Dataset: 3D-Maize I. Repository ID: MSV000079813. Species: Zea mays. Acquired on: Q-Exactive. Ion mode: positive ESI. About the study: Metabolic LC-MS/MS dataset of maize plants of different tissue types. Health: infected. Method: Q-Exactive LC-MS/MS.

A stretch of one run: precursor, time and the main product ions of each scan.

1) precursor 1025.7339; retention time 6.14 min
283.267 / 0.02; 959.576 / 0.03; 990.545 / 0.02; 1025.732 / 1.00

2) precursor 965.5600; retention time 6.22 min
251.118 / 0.16; 267.112 / 0.75; 268.121 / 0.15; 279.113 / 0.57; 283.149 / 0.20; 295.108 / 1.00; 296.117 / 0.20; 299.108 / 0.16; 327.098 / 0.79; 355.092 / 0.19; 623.212 / 0.30; 655.241 / 0.19; 687.266 / 0.79; 688.270 / 0.35

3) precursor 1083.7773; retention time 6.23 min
133.165 / 0.02; 591.450 / 0.02; 657.952 / 0.02; 825.057 / 0.02; 1083.772 / 1.00

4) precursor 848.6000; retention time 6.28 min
81.070 / 0.47; 93.071 / 0.38; 95.087 / 0.56; 105.071 / 0.30; 107.087 / 0.31; 109.103 / 0.23; 119.087 / 0.26; 121.103 / 0.34; 133.103 / 0.29; 135.119 / 0.25; 151.075 / 1.00; 173.135 / 0.24; 191.110 / 0.43; 335.265 / 0.31

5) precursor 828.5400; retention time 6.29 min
81.071 / 0.02; 86.097 / 0.11; 93.071 / 0.02; 95.087 / 0.04; 107.087 / 0.03; 109.102 / 0.03; 125.002 / 0.05; 151.078 / 0.06; 159.118 / 0.01; 173.134 / 0.02; 184.073 / 1.00; 185.079 / 0.05; 191.109 / 0.05; 828.530 / 0.12

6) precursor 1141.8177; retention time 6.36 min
76.285 / 0.02; 76.524 / 0.02; 77.178 / 0.02; 111.381 / 0.02; 207.133 / 0.02; 969.681 / 0.02; 1141.817 / 1.00

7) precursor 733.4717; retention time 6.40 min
81.071 / 0.17; 93.071 / 0.07; 95.086 / 0.17; 109.103 / 0.06; 121.103 / 0.04; 134.982 / 1.00; 184.073 / 0.30; 453.246 / 0.05; 599.504 / 0.12; 600.514 / 0.06; 621.484 / 0.77; 622.488 / 0.40; 623.498 / 0.09; 733.469 / 0.26

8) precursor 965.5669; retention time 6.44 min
251.118 / 0.18; 252.125 / 0.15; 267.113 / 1.00; 268.116 / 0.21; 279.113 / 0.63; 280.117 / 0.13; 283.144 / 0.28; 295.107 / 0.77; 296.112 / 0.21; 299.103 / 0.14; 327.098 / 0.54; 345.115 / 0.17; 687.265 / 0.76; 688.267 / 0.32

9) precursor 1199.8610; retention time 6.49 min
93.872 / 0.03; 109.901 / 0.04; 432.444 / 0.04; 638.281 / 0.05; 716.959 / 0.05; 841.162 / 0.05; 1160.249 / 0.05; 1199.856 / 1.00

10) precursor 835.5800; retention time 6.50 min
81.071 / 0.08; 87.045 / 0.09; 95.087 / 0.10; 109.103 / 0.08; 172.098 / 0.17; 276.748 / 0.06; 331.064 / 0.06; 335.262 / 0.08; 608.586 / 0.07; 754.594 / 0.06; 817.567 / 0.40; 818.582 / 0.11; 819.596 / 0.07; 835.582 / 1.00

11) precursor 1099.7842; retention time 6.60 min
263.201 / 0.03; 313.180 / 0.88; 314.184 / 0.14; 315.129 / 0.02; 331.089 / 0.02; 417.943 / 0.02; 470.396 / 0.02; 553.266 / 0.03; 553.389 / 1.00; 554.393 / 0.33; 555.392 / 0.03; 569.366 / 0.13; 993.064 / 0.02

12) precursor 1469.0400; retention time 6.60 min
86.097 / 0.09; 125.002 / 0.05; 184.073 / 1.00; 185.077 / 0.05; 659.372 / 0.02; 681.345 / 0.04; 682.363 / 0.02; 758.565 / 0.04; 759.587 / 0.02; 782.585 / 0.02; 937.585 / 0.17; 938.587 / 0.15; 939.591 / 0.05

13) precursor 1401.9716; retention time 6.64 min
459.216 / 0.09; 460.233 / 0.07; 461.240 / 0.03; 462.240 / 0.02; 533.180 / 0.04; 533.254 / 0.97; 534.258 / 0.32; 592.269 / 0.36; 593.184 / 0.04; 593.275 / 1.00; 594.279 / 0.28; 871.572 / 0.74; 872.576 / 0.50; 873.577 / 0.06

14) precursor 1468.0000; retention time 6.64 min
86.097 / 0.09; 105.002 / 0.02; 125.002 / 0.05; 146.982 / 0.01; 184.073 / 1.00; 185.079 / 0.03; 405.142 / 0.02; 497.315 / 0.01; 519.294 / 0.01; 681.348 / 0.06; 758.571 / 0.05; 782.581 / 0.01; 937.585 / 0.27; 938.591 / 0.12

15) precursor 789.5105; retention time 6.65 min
81.071 / 0.02; 95.087 / 0.03; 184.074 / 0.07; 198.974 / 0.06; 483.301 / 0.02; 489.291 / 0.02; 505.287 / 0.02; 511.287 / 0.15; 512.290 / 0.05; 533.271 / 0.23; 534.274 / 0.07; 613.479 / 0.06; 614.480 / 0.03; 789.512 / 1.00

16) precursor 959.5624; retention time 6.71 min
81.071 / 0.10; 85.030 / 0.10; 91.041 / 0.10; 95.087 / 0.16; 97.030 / 0.09; 261.225 / 0.11; 335.258 / 0.20; 339.294 / 0.11; 405.144 / 0.12; 519.294 / 0.17; 539.250 / 0.09; 681.346 / 0.38; 682.362 / 0.12; 959.569 / 1.00

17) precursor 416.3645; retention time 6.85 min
95.086 / 0.02; 122.073 / 0.04; 123.081 / 0.03; 135.081 / 0.02; 138.068 / 0.02; 150.068 / 0.31; 151.075 / 1.00; 152.080 / 0.14; 164.083 / 0.04; 177.091 / 0.06; 191.107 / 0.31; 192.110 / 0.05; 205.123 / 0.03; 416.365 / 0.90

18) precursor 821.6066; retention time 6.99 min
112.088 / 0.03; 283.209 / 0.03; 364.206 / 0.05; 365.212 / 0.09; 432.269 / 0.03; 433.278 / 0.11; 449.271 / 0.03; 585.394 / 0.04; 655.550 / 0.05; 656.555 / 0.05; 755.472 / 0.13; 803.590 / 0.22; 804.593 / 0.23; 821.604 / 1.00

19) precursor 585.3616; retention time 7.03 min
89.061 / 0.02; 95.087 / 0.02; 97.103 / 0.02; 109.102 / 0.02; 281.252 / 0.06; 295.175 / 0.06; 312.178 / 0.06; 313.180 / 1.00; 314.184 / 0.17; 345.114 / 0.05; 345.153 / 0.94; 346.156 / 0.22; 347.156 / 0.07; 585.367 / 0.15

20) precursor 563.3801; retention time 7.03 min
83.086 / 0.03; 85.103 / 0.12; 97.103 / 0.09; 102.985 / 0.51; 109.102 / 0.02; 111.118 / 0.04; 120.996 / 1.00; 122.000 / 0.05; 122.993 / 0.02; 281.299 / 0.06; 282.281 / 0.04; 310.314 / 0.02; 447.352 / 0.02; 537.587 / 0.02

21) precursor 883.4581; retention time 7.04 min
87.093 / 0.06; 89.061 / 0.05; 184.076 / 0.23; 199.172 / 0.20; 270.990 / 0.22; 283.266 / 0.06; 288.998 / 0.06; 323.202 / 0.20; 329.027 / 0.43; 547.242 / 0.09; 605.237 / 0.97; 606.242 / 0.34; 607.257 / 0.09; 883.457 / 1.00

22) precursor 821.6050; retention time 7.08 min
87.045 / 0.03; 143.037 / 0.02; 195.006 / 0.03; 325.214 / 0.03; 329.210 / 0.03; 450.350 / 0.03; 475.223 / 0.04; 569.401 / 0.03; 655.558 / 0.09; 721.524 / 0.04; 755.461 / 0.21; 803.593 / 0.31; 804.602 / 0.20; 821.604 / 1.00

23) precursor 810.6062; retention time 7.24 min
86.098 / 0.04; 95.087 / 0.01; 121.102 / 0.01; 125.001 / 0.03; 146.983 / 0.02; 184.073 / 0.43; 185.079 / 0.02; 256.303 / 0.01; 283.268 / 0.01; 331.797 / 0.01; 500.331 / 0.02; 630.544 / 0.01; 764.579 / 0.01; 810.606 / 1.00

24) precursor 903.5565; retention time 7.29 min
473.235 / 0.52; 474.246 / 0.21; 487.258 / 0.18; 515.252 / 0.31; 565.244 / 1.00; 566.247 / 0.41; 575.265 / 0.74; 576.268 / 0.39; 624.257 / 0.73; 625.263 / 1.00; 626.273 / 0.43; 627.289 / 0.23; 661.296 / 0.44; 903.557 / 0.42

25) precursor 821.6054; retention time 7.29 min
97.103 / 0.04; 112.088 / 0.07; 118.848 / 0.03; 189.826 / 0.04; 325.218 / 0.07; 474.948 / 0.03; 475.230 / 0.04; 537.977 / 0.04; 753.453 / 0.08; 755.458 / 0.47; 803.608 / 0.04; 804.609 / 0.13; 821.604 / 1.00

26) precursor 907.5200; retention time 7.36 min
495.167 / 0.34; 496.169 / 0.28; 497.168 / 0.14; 541.208 / 0.24; 542.212 / 0.11; 553.222 / 0.22; 569.203 / 1.00; 570.206 / 0.58; 571.204 / 0.16; 597.197 / 0.23; 598.198 / 0.12; 628.216 / 0.54; 629.221 / 0.90; 630.222 / 0.48

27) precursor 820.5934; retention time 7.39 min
81.071 / 0.02; 95.087 / 0.03; 109.103 / 0.03; 112.088 / 0.03; 184.076 / 0.04; 301.025 / 0.02; 354.896 / 0.02; 431.259 / 0.03; 500.331 / 0.03; 677.201 / 0.02; 738.509 / 0.02; 802.582 / 0.03; 803.609 / 0.08; 820.594 / 1.00

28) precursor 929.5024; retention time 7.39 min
546.197 / 0.03; 574.183 / 0.64; 575.188 / 1.00; 576.191 / 0.44; 577.187 / 0.13; 591.185 / 0.19; 592.189 / 0.12; 619.180 / 0.12; 620.191 / 0.07; 651.206 / 0.49; 652.210 / 0.30; 653.218 / 0.03; 792.599 / 0.12; 793.598 / 0.12

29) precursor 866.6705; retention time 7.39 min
78.037 / 0.02; 87.093 / 0.02; 95.086 / 0.02; 123.117 / 0.02; 184.075 / 0.02; 226.894 / 0.02; 406.425 / 0.02; 441.909 / 0.02; 579.271 / 0.02; 866.671 / 1.00

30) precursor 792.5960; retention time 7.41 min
146.984 / 0.01; 184.074 / 0.01; 185.042 / 0.01; 198.975 / 0.01; 376.318 / 0.01; 482.309 / 0.03; 483.311 / 0.01; 792.596 / 1.00

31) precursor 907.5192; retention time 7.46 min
495.166 / 0.34; 496.170 / 0.30; 497.169 / 0.17; 541.208 / 0.20; 553.223 / 0.24; 569.203 / 1.00; 570.206 / 0.51; 571.205 / 0.20; 597.198 / 0.23; 598.199 / 0.13; 628.216 / 0.70; 629.221 / 0.96; 630.221 / 0.56; 631.220 / 0.13

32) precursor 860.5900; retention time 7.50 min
104.993 / 0.02; 184.075 / 0.01; 185.044 / 0.02; 198.976 / 0.02; 335.262 / 0.01; 337.276 / 0.01; 375.257 / 0.05; 489.735 / 0.01; 635.464 / 0.18; 636.471 / 0.08; 792.595 / 1.00; 793.599 / 0.55; 794.600 / 0.12; 814.588 / 0.01

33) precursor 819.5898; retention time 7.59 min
295.130 / 0.21; 363.192 / 0.14; 381.281 / 0.06; 395.226 / 0.07; 445.279 / 0.06; 463.280 / 0.14; 531.353 / 0.04; 583.375 / 0.15; 584.386 / 0.04; 774.581 / 0.15; 801.578 / 0.39; 802.583 / 0.33; 803.605 / 0.09; 819.590 / 1.00

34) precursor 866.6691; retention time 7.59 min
97.078 / 0.02; 109.031 / 0.01; 184.076 / 0.03; 329.819 / 0.02; 500.328 / 0.02; 731.475 / 0.07; 809.278 / 0.02; 866.670 / 1.00

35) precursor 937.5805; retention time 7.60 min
85.030 / 0.12; 95.087 / 0.13; 109.103 / 0.06; 313.273 / 0.39; 314.283 / 0.14; 339.290 / 0.28; 405.145 / 0.14; 497.310 / 0.07; 577.529 / 0.16; 659.361 / 0.20; 681.345 / 0.20; 682.364 / 0.13; 683.372 / 0.06; 937.585 / 1.00

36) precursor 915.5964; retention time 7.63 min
86.097 / 0.09; 146.982 / 0.21; 184.075 / 0.08; 474.205 / 0.27; 497.318 / 0.16; 506.242 / 0.14; 533.228 / 0.15; 534.236 / 0.10; 597.498 / 0.09; 620.273 / 0.10; 659.360 / 0.48; 660.378 / 0.14; 780.569 / 0.10; 915.597 / 1.00

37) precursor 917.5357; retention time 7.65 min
146.983 / 0.22; 473.202 / 0.16; 474.204 / 1.00; 475.209 / 0.49; 487.220 / 0.19; 506.233 / 0.42; 533.231 / 0.40; 534.225 / 0.50; 535.240 / 0.24; 547.245 / 0.16; 561.259 / 0.25; 562.265 / 0.19; 620.264 / 0.49; 621.280 / 0.17

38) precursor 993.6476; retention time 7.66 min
85.029 / 0.05; 87.879 / 0.04; 112.958 / 0.03; 135.002 / 0.04; 405.145 / 0.07; 662.112 / 0.05; 681.348 / 0.29; 682.356 / 0.06; 701.493 / 0.04; 715.429 / 0.11; 993.652 / 1.00

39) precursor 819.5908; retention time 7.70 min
86.098 / 0.05; 184.075 / 0.06; 295.135 / 0.11; 296.138 / 0.06; 395.224 / 0.04; 447.255 / 0.05; 448.261 / 0.04; 515.322 / 0.17; 516.327 / 0.06; 753.460 / 0.11; 801.573 / 0.21; 802.587 / 0.21; 803.601 / 0.05; 819.588 / 1.00

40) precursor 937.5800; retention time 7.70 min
81.071 / 0.09; 85.030 / 0.10; 95.087 / 0.10; 184.076 / 0.10; 313.274 / 0.22; 314.282 / 0.10; 339.295 / 0.15; 556.218 / 0.09; 577.530 / 0.11; 578.537 / 0.10; 659.377 / 0.13; 681.342 / 0.26; 682.359 / 0.10; 937.585 / 1.00

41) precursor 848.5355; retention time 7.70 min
81.071 / 0.10; 86.097 / 0.39; 95.087 / 0.11; 109.102 / 0.07; 146.982 / 1.00; 184.075 / 0.05; 575.515 / 0.12; 597.485 / 0.31; 598.490 / 0.19; 721.477 / 0.23; 722.480 / 0.14; 780.551 / 0.47; 781.553 / 0.32; 782.577 / 0.10

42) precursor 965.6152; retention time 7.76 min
97.029 / 0.09; 146.982 / 0.10; 226.955 / 0.07; 347.101 / 0.08; 405.135 / 0.09; 519.303 / 0.06; 525.346 / 0.06; 681.346 / 0.23; 682.352 / 0.10; 683.369 / 0.07; 687.392 / 0.15; 761.489 / 0.19; 762.509 / 0.07; 965.617 / 1.00

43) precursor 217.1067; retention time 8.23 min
86.061 / 0.07; 87.045 / 0.34; 101.061 / 0.17; 111.044 / 0.38; 129.056 / 0.14; 155.070 / 0.81; 156.075 / 0.07; 157.028 / 0.20; 158.081 / 0.36; 172.955 / 0.14; 173.083 / 0.46; 194.943 / 1.00; 195.946 / 0.17; 217.106 / 0.89

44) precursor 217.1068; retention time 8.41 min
83.051 / 0.12; 87.046 / 0.12; 101.061 / 0.09; 111.046 / 0.22; 129.056 / 0.07; 155.073 / 0.57; 157.028 / 0.07; 158.084 / 0.21; 173.084 / 0.30; 193.949 / 0.06; 194.947 / 1.00; 195.944 / 0.15; 212.958 / 0.13; 217.110 / 0.51

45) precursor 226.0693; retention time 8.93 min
86.061 / 0.06; 90.977 / 0.50; 155.059 / 0.07; 158.081 / 1.00; 159.086 / 0.06; 160.099 / 0.07; 163.943 / 0.18; 165.044 / 0.07; 170.084 / 0.16; 181.953 / 0.13; 184.971 / 0.12; 186.958 / 0.07; 203.941 / 0.11; 208.064 / 0.19

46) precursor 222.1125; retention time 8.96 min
113.965 / 0.17; 119.049 / 0.38; 132.961 / 0.14; 137.966 / 0.18; 141.961 / 0.13; 155.975 / 1.00; 156.985 / 0.32; 159.971 / 0.15; 165.056 / 0.09; 174.995 / 0.16; 177.959 / 0.63; 178.123 / 0.31; 200.972 / 0.75; 222.116 / 0.70
